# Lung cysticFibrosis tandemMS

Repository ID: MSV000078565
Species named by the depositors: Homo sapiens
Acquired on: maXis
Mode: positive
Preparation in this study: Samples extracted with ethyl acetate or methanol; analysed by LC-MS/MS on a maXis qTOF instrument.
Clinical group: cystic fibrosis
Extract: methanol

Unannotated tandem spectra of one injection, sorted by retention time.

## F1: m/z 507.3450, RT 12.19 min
strong (>30%): 198.9779 252.2642 265.9704 301.1530 355.2270 373.0228 381.2016 435.2233 437.2358 438.1918 441.2874 460.2346 460.3200 465.2804 469.3575 505.1512 505.2151 505.3310

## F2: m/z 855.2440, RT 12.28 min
strong (>30%): 129.9910 146.9875 147.0695 177.1366 223.0622 225.0403 226.9476 267.9977 299.0717 300.0719 341.0169 355.0729 358.0644 372.1025 373.0949 448.1229 582.0754 791.4818

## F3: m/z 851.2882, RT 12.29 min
strong (>30%): 223.0640 226.9506 265.9575 266.9995 281.0527 285.0060 287.0094 297.0817 299.0617 341.0154 355.0691 356.0725 357.0659 371.1048 372.1016 373.1043 445.1264 597.4774

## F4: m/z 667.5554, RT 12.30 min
strong (>30%): 106.0671 224.2433 226.9511 237.2367 284.2690 325.0554 329.2367 336.0108 394.2302 415.0426 462.0972 473.9286 483.0193 579.3376 595.4014 596.3889 647.6078 665.5059

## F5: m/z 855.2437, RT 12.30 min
strong (>30%): 226.9523 341.0119 355.0739 357.0694 371.0983 372.1037 421.9941 591.4822 637.0045 851.2460 852.2389
medium (5-30%): 163.1089 222.0886 284.9134 342.0194 520.1235 587.4152 761.4722

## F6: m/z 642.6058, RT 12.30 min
strong (>30%): 639.4072 640.4149
medium (5-30%): 226.9482 244.1193 260.8815 270.9773 349.0818 368.3878 368.8653 447.3848 477.2867 500.4180 508.9321 510.8998 575.3700 585.3196 639.4960 641.0529

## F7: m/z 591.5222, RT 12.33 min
strong (>30%): 226.9473 236.2369 264.2677 424.8388 576.5673 577.5734 589.5139
medium (5-30%): 129.9840 158.9659 252.2710 254.2438 265.2680 282.2743 356.0894 535.2450 558.5572 559.5691 589.3352

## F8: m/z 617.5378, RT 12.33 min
strong (>30%): 236.2356 264.2681 602.5851
medium (5-30%): 107.0836 135.1144 199.9273 224.2352 226.9473 237.2487 252.2780 255.2532 265.2663 533.4561 559.1644 560.2988 584.5755 603.5867 615.5349

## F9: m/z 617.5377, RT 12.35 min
strong (>30%): 236.2363 602.5863 603.5891
medium (5-30%): 158.9484 237.2365 252.2679 254.2462 264.2723 492.2357 492.2667 493.0439 573.9197 602.4867 604.5907 613.4404 614.4810 615.3228 615.4807

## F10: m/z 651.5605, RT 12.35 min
strong (>30%): 129.9886 177.0543 179.1385 187.0362 264.2635 283.2793 311.2554 340.1074 371.3566 446.8934 450.1533 493.1631 564.5688 572.3241 630.6176 631.6025 641.0624 649.4542

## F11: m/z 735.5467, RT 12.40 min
strong (>30%): 667.5234 668.5272
medium (5-30%): 184.0708 226.9452 257.0651 261.1289 272.1772 288.7138 305.0740 430.0803 455.3094 637.5616 669.5368 696.6764 705.4787 732.5599 733.4893 733.5543

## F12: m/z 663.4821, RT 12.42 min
strong (>30%): 341.3018 383.1375 439.2036 495.2658 496.2708 551.3281 607.3841 608.3867 609.3978
medium (5-30%): 207.2107 254.9323 275.1819 308.2511 383.2509 525.2900 529.0377 559.9927 661.3483

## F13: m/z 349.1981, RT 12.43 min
strong (>30%): 178.9974 190.0877 197.9798 216.9272 241.1101 273.0770 293.1376 347.1314 347.1648 347.1973
medium (5-30%): 309.1040 332.0979

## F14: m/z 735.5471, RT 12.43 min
strong (>30%): 667.5267 668.5286
medium (5-30%): 184.0732 226.9507 327.2339 341.3044 430.9085 439.2060 496.2637 663.4361 664.4557 668.1013 669.5260 669.5757 732.5616 733.4042 733.4512 733.5665

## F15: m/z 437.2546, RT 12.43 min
strong (>30%): 133.0963 217.1060 243.9450 252.9571 258.0260 302.1411 329.2508 338.1289 358.3455 366.1837 367.1360 367.2657 393.2231 399.2425 419.2477 421.1317 434.2645 435.2306

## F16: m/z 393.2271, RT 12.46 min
strong (>30%): 158.9586 224.9291 272.7980 301.2051 323.1572 325.0542 332.0984 389.3041 391.1981
medium (5-30%): 259.0756 298.2774 388.0334 390.2900 391.1594

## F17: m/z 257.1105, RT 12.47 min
strong (>30%): 132.8510 133.0872 210.1452 219.1337 225.1171 255.0406 255.1296 255.1830 255.2567

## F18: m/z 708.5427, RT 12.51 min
strong (>30%): 495.2647 551.3284 663.4527 664.4553
medium (5-30%): 184.0720 439.2016 440.2102 496.2679 552.3302 607.3904 608.3873 665.4617
weak (<5%): 383.1374 384.1478 497.2769 640.4813 705.5302 706.4719

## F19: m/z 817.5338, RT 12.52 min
strong (>30%): 815.5092
medium (5-30%): 146.9812 184.0743 226.9522 285.8512 377.2693 385.2837 463.2198 479.2094 481.2242 482.2356 611.9492 635.5512 635.6097 636.5472 732.9771 813.6259 814.5726
